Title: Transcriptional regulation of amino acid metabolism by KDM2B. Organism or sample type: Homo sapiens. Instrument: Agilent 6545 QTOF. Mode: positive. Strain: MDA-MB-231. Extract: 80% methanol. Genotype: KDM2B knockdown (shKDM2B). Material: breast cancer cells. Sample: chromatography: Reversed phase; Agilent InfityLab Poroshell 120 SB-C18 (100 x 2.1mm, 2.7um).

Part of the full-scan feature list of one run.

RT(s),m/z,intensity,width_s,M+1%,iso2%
1066,403.3514,1.5e5,4,-,-
1067,286.2731,1.8e5,10,-,-
1067,312.2885,1.7e5,3,-,-
1067,200.1637,8.4e5,5,13,-
1067,309.2889,6.1e5,10,-,-
1067,215.1634,1.6e5,3,-,-
1068,251.2364,3.6e5,6,-,-
1068,346.2940,3.2e5,12,-,-
1068,311.2936,1.9e5,10,-,-
1068,469.4616,1.8e5,38,-,-
1068,347.2970,1.5e5,35,-,-
1068,390.3110,1.4e5,5,-,-
1069,330.2992,3.0e5,11,-,-
1069,327.2883,1.5e5,9,-,-
1069,344.2246,7.2e5,13,24,-
1069,553.4290,5.1e5,10,34,15
1069,375.3090,2.6e5,3,-,-
1069,117.0909,1.9e5,7,-,-
1069,685.5069,1.5e5,8,-,-
1069,211.1797,1.5e5,59,-,-
1069,499.2736,1.4e5,6,-,-
1070,567.5713,8.2e5,27,-,-
1070,509.3187,5.9e5,7,28,-
1070,348.2735,3.5e5,3,-,-
1070,564.3969,2.4e5,6,-,-
1070,578.4125,2.3e5,6,43,-
1070,295.2993,1.6e5,5,-,-
1070,167.1063,1.5e5,22,-,-
1071,509.5042,9.4e5,16,36,-
1071,761.5880,6.5e5,54,30,-
1071,297.2777,2.9e5,16,-,-
1071,790.5883,1.9e5,10,47,-
1071,669.5320,1.7e5,23,-,-
1071,426.3824,1.5e5,56,-,-
1071,468.3530,1.4e5,18,-,-
1072,610.6225,7.4e5,31,-,-
1072,863.7523,2.5e5,46,-,-
1072,452.4276,2.0e5,48,-,-
1072,399.3464,1.9e5,38,-,-
1072,638.6536,1.7e5,28,43,-
